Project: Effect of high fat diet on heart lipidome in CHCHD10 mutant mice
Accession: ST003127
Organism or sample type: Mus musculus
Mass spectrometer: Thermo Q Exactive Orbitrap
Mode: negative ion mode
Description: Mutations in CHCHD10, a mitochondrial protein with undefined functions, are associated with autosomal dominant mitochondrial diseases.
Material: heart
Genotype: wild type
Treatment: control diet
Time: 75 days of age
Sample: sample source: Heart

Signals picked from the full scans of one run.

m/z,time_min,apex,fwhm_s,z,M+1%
1021.525,15.52,4.7e4,13,-,-
718.482,15.54,5.8e5,12,1,38
953.539,15.54,1.9e5,14,1,53
910.558,15.54,1.8e5,18,1,29
1263.719,15.54,9.7e4,12,1,74
871.447,15.54,7.6e4,14,-,-
908.416,15.54,5.8e4,8,-,-
1518.027,15.54,5.3e4,7,1,78
1165.691,15.56,1.8e5,14,1,69
970.526,15.56,6.6e4,11,-,-
1068.670,15.56,4.6e4,11,1,74
969.564,15.58,5.6e4,9,-,-
872.494,15.58,4.5e4,27,-,-
748.491,15.60,2.5e5,11,1,53
1007.510,15.60,5.3e4,8,1,48
839.507,15.62,2.4e5,15,1,45
939.525,15.62,1.5e5,11,1,55
907.494,15.62,8.3e4,12,1,37
866.592,15.62,8.2e4,14,1,42
1198.742,15.62,5.6e4,13,-,-
838.561,15.64,5.2e5,16,1,48
832.549,15.64,1.9e5,13,1,50
1247.724,15.64,1.1e5,12,1,85
634.881,15.64,8.9e4,25,-,-
906.550,15.64,7.5e4,13,1,46
948.498,15.64,6.8e4,13,1,45
847.540,15.64,6.6e4,15,-,-
326.188,15.64,6.3e4,44,-,-
808.514,15.66,2.9e5,16,1,50
880.511,15.66,2.4e5,11,1,46
897.502,15.66,7.1e4,11,-,-
780.481,15.66,6.1e4,11,-,-
602.891,15.66,4.9e4,23,-,-
712.493,15.68,5.2e5,14,1,49
860.582,15.68,1.5e5,13,1,48
892.466,15.68,1.0e5,9,1,52
650.950,15.68,6.4e4,34,-,-
843.510,15.70,2.9e5,12,1,62
821.528,15.70,2.4e5,14,1,66
898.485,15.70,2.1e5,12,1,55
931.496,15.70,1.9e5,14,2,100
791.499,15.70,9.2e4,15,1,45
846.471,15.70,7.7e4,14,-,-
915.471,15.70,7.4e4,12,-,-
1166.992,15.70,6.9e4,7,-,-
1530.070,15.70,6.4e4,8,1,94
838.520,15.72,2.7e5,12,-,-
847.486,15.72,2.7e5,12,1,46
898.553,15.72,1.8e5,14,1,37
860.495,15.72,1.4e5,12,1,52
1517.057,15.72,1.2e5,8,1,96
825.505,15.72,1.1e5,12,1,27
859.487,15.72,9.8e4,12,-,-
911.497,15.72,9.3e4,11,1,56
1539.038,15.72,9.3e4,7,1,72
1508.090,15.72,8.7e4,9,1,104
811.499,15.72,7.3e4,12,-,-
905.480,15.72,6.5e4,13,1,60
960.453,15.72,6.3e4,11,1,79
895.479,15.72,6.1e4,9,1,59
340.203,15.72,5.5e4,32,-,-
1561.018,15.72,4.9e4,7,1,81
868.533,15.73,1.5e5,7,-,-
970.578,15.73,1.3e5,9,1,61
837.493,15.73,1.3e5,13,-,-
820.468,15.73,8.7e4,13,1,51
248.922,15.73,6.3e4,27,-,-
914.456,15.73,4.9e4,13,-,-
919.588,15.73,4.8e4,6,-,-
379.268,15.75,4.5e4,29,-,-
744.499,15.77,4.7e5,16,-,-
954.659,15.77,3.2e5,12,1,66
802.550,15.77,2.5e5,12,1,28
873.499,15.77,9.0e4,14,1,61
864.577,15.77,8.2e4,10,1,64
297.243,15.77,4.7e4,27,-,-
1012.550,15.79,3.1e5,7,1,47
961.551,15.79,2.2e5,7,1,59
1585.118,15.79,1.5e5,9,1,89
928.545,15.79,1.3e5,7,1,52
842.495,15.79,9.7e4,10,-,-
1080.540,15.79,5.8e4,7,1,107
1065.996,15.79,4.4e4,9,-,-
1221.747,15.81,4.2e5,10,1,66
834.530,15.81,3.8e5,12,1,44
866.548,15.81,3.5e5,8,-,-
856.509,15.81,1.8e5,7,1,72
960.538,15.81,1.6e5,7,-,-
1006.533,15.81,1.6e5,7,1,49
816.558,15.81,9.6e4,13,-,-
1029.539,15.81,9.4e4,7,1,51
740.524,15.81,6.5e4,11,-,-
1024.508,15.81,6.5e4,6,-,-
890.553,15.81,6.1e4,6,1,61
795.559,15.81,5.9e4,5,-,-
219.146,15.81,4.7e4,7,-,-
924.561,15.83,2.3e5,12,1,59
820.551,15.83,1.7e5,9,-,-
876.488,15.83,1.3e5,8,-,-
870.557,15.83,1.3e5,8,-,-
880.589,15.83,1.2e5,8,-,-
810.566,15.83,6.0e4,3,-,-
1054.524,15.83,4.8e4,6,-,-
986.535,15.85,4.0e5,8,1,50
935.533,15.85,3.5e5,10,1,50
1559.102,15.85,2.1e5,10,1,87
908.521,15.85,1.6e5,6,-,-
1594.086,15.85,9.6e4,13,1,96
1581.081,15.85,8.6e4,6,-,-
1002.509,15.85,8.5e4,7,-,-
910.516,15.85,5.2e4,6,-,-
207.139,15.85,4.8e4,5,-,-
980.676,15.87,2.3e5,8,1,61
810.530,15.87,1.4e5,8,-,-
1568.068,15.87,1.2e5,8,1,100
965.541,15.87,1.1e5,9,-,-
778.570,15.87,1.0e5,8,-,-
309.171,15.87,7.9e4,6,-,-
798.539,15.87,5.7e4,5,-,-
869.555,15.89,4.8e5,30,-,-
1205.752,15.89,4.4e5,13,1,70
736.493,15.89,3.8e5,16,1,39
806.535,15.89,3.4e5,14,1,56
221.154,15.89,1.2e5,27,-,-
921.558,15.91,1.8e5,9,-,-
795.516,15.91,1.4e5,7,-,-
1466.972,15.93,1.8e5,38,-,-
212.768,15.93,1.3e5,16,-,-
293.176,15.95,4.6e5,58,-,-
980.517,15.95,4.3e5,28,-,-
747.567,15.95,6.4e4,10,-,-
850.694,15.97,3.9e5,10,-,-
747.498,15.97,3.6e5,9,-,-
212.520,15.97,1.9e5,14,-,-
1207.759,15.97,9.4e4,13,-,-
847.535,15.99,3.4e5,13,1,48
851.222,15.99,3.3e5,10,-,-
834.565,15.99,1.5e5,16,-,-
212.392,15.99,5.3e4,11,-,-
934.524,16.00,4.0e5,28,-,-
212.893,16.00,3.9e5,14,-,-
849.923,16.02,3.8e5,10,2,96
902.532,16.02,3.4e5,24,-,-
760.493,16.02,3.0e5,7,1,52
748.501,16.02,1.6e5,9,-,-
213.144,16.02,5.9e4,14,-,-
981.523,16.04,2.7e5,16,-,-
1055.540,16.04,1.6e5,13,-,-
733.504,16.06,2.1e5,10,-,-
894.551,16.10,3.0e5,10,-,-
991.639,16.10,1.4e5,21,-,-
999.496,16.10,1.1e5,22,-,-
814.561,16.12,4.6e5,15,-,-
1544.066,16.12,1.7e5,12,-,-
808.541,16.12,1.6e5,18,1,59
801.549,16.14,1.3e5,14,-,-
734.508,16.14,9.1e4,3,-,-
928.545,16.14,8.0e4,9,-,-
1568.069,16.14,7.9e4,10,1,147
1221.746,16.16,1.8e5,8,1,60
249.978,16.16,1.3e5,14,-,-
1006.533,16.16,1.2e5,12,1,77
1571.084,16.16,1.0e5,3,-,-
309.171,16.16,8.4e4,5,-,-
866.547,16.18,3.8e5,17,-,-
880.590,16.18,2.2e5,10,-,-
806.497,16.18,2.1e5,10,1,43
1545.074,16.18,1.8e5,10,-,-
797.535,16.18,1.2e5,7,-,-
998.687,16.20,1.9e5,9,1,49
936.539,16.20,1.6e5,13,-,-
1039.507,16.20,7.4e4,10,-,-
962.550,16.20,6.6e4,7,-,-
953.612,16.20,5.7e4,5,-,-
783.520,16.20,4.8e4,9,-,-
977.539,16.22,4.2e5,10,1,49
1576.075,16.22,2.1e5,12,1,109
724.493,16.22,7.2e4,9,-,-
970.520,16.22,5.5e4,10,-,-
838.501,16.23,4.6e5,10,1,46
1205.752,16.23,3.2e5,10,1,56
712.493,16.23,2.1e5,14,1,29
908.521,16.23,1.6e5,14,-,-
928.606,16.23,1.1e5,10,1,38
926.591,16.23,1.0e5,9,-,-
473.282,16.23,9.8e4,9,-,-
650.950,16.23,7.1e4,7,-,-
1045.523,16.23,7.0e4,5,-,-
765.518,16.23,6.3e4,6,-,-
221.154,16.23,6.2e4,21,-,-
986.536,16.25,3.6e5,15,1,55
839.544,16.25,2.2e5,12,-,-
844.550,16.25,2.1e5,12,1,70
1012.551,16.25,1.8e5,10,1,45
694.482,16.25,1.7e5,12,1,37
822.567,16.25,1.6e5,13,1,51
961.549,16.25,1.2e5,15,-,-
1048.506,16.25,1.0e5,10,-,-
836.582,16.25,9.8e4,8,-,-
525.464,16.25,8.3e4,10,-,-
